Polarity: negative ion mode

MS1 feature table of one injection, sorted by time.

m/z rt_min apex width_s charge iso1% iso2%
135.893 16.56 2.4e1 8 - - -
645.473 16.56 2.4e1 5 - - -
1036.725 16.57 4.2e1 4 - - -
935.675 16.57 3.6e1 3 - - -
805.601 16.57 3.5e1 4 - - -
101.932 16.57 3.2e1 14 - - -
938.676 16.57 2.9e1 5 - - -
609.469 16.57 2.9e1 5 - - -
492.109 16.57 2.7e1 4 - - -
799.579 16.57 2.3e1 4 - - -
728.525 16.57 2.3e1 3 - - -
675.535 16.57 2.2e1 4 - - -
950.655 16.57 2.1e1 4 - - -
864.615 16.57 1.9e1 5 - - -
321.219 16.57 1.8e1 6 - - -
225.793 16.57 1.8e1 4 - - -
925.644 16.57 4.4e1 6 - - -
682.541 16.57 3.4e1 4 - - -
961.649 16.57 1.9e1 5 - - -
913.640 16.58 4.8e1 4 - - -
113.927 16.58 3.4e1 18 - - -
821.616 16.58 3.3e1 9 - - -
627.457 16.59 5.3e1 6 - - -
693.531 16.59 4.2e1 5 - - -
808.384 16.59 3.3e1 4 - - -
1178.808 16.59 2.3e1 5 - - -
528.445 16.59 2.2e1 3 - - -
891.653 16.60 4.9e1 5 - - -
803.572 16.60 4.8e1 10 - - -
951.660 16.60 3.4e1 5 - - -
482.335 16.60 3.3e1 15 - - -
1037.730 16.60 2.8e1 5 - - -
113.924 16.60 2.4e1 5 - - -
677.535 16.60 2.0e1 3 - - -
945.673 16.61 5.6e1 9 - - -
667.507 16.61 3.8e1 3 - - -
927.671 16.61 3.7e1 10 - - -
225.799 16.61 2.1e1 5 - - -
986.641 16.61 2.1e1 4 - - -
631.519 16.61 1.5e1 4 - - -
1023.703 16.62 3.5e1 5 - - -
935.656 16.62 3.4e1 5 - - -
1177.804 16.62 2.2e1 6 - - -
967.663 16.62 1.9e1 6 - - -
681.520 16.62 6.1e1 4 - - -
693.513 16.62 4.5e1 4 - - -
797.603 16.62 3.3e1 3 - - -
965.680 16.62 3.0e1 4 - - -
492.117 16.62 2.7e1 4 - - -
200.853 16.62 2.4e1 5 - - -
643.517 16.62 2.1e1 3 - - -
801.584 16.63 6.3e1 13 - - -
937.661 16.63 6.1e1 5 - - -
819.617 16.63 5.8e1 4 - - -
933.684 16.63 5.4e1 5 - - -
774.566 16.63 4.6e1 4 - - -
858.602 16.63 1.9e1 3 - - -
627.437 16.64 4.2e1 3 - - -
223.804 16.64 3.1e1 5 - - -
749.555 16.64 2.6e1 5 - - -
249.149 16.64 2.4e1 9 - - -
893.670 16.64 2.4e1 7 - - -
883.641 16.65 3.6e1 13 - - -
786.557 16.65 1.3e1 6 - - -
656.501 16.66 6.0e1 22 - - -
468.330 16.66 5.0e1 8 - - -
144.923 16.66 3.7e1 15 - - -
767.601 16.66 2.8e1 5 - - -
870.640 16.66 2.8e1 3 - - -
849.610 16.66 2.8e1 7 - - -
763.569 16.66 2.6e1 5 - - -
958.687 16.66 2.5e1 4 - - -
867.606 16.66 2.5e1 4 - - -
575.532 16.66 2.4e1 6 - - -
510.349 16.66 2.3e1 4 - - -
955.664 16.66 2.2e1 3 - - -
828.589 16.66 2.2e1 9 - - -
264.169 16.66 1.9e1 4 - - -
1035.708 16.67 5.4e1 7 1 77 66
862.632 16.67 4.1e1 3 - - -
965.668 16.67 3.1e1 4 - - -
792.587 16.67 2.7e1 6 - - -
758.575 16.67 2.0e1 4 - - -
489.388 16.67 1.8e1 6 - - -
585.525 16.67 1.8e1 4 - - -
944.674 16.68 4.4e1 9 - - -
848.620 16.68 3.7e1 6 - - -
712.527 16.68 5.2e1 6 - - -
959.670 16.68 3.3e1 6 1 85 -
497.331 16.68 3.1e1 7 - - -
798.591 16.68 2.8e1 5 - - -
788.611 16.68 2.4e1 6 - - -
117.925 16.69 3.9e1 13 - - -
947.663 16.69 3.8e1 4 1 69 -
855.623 16.69 3.6e1 2 - - -
1005.701 16.69 3.0e1 4 - - -
761.589 16.69 2.8e1 5 - - -
529.431 16.70 3.6e1 6 - - -
1009.701 16.70 2.8e1 4 - - -
654.508 16.70 2.0e1 4 - - -
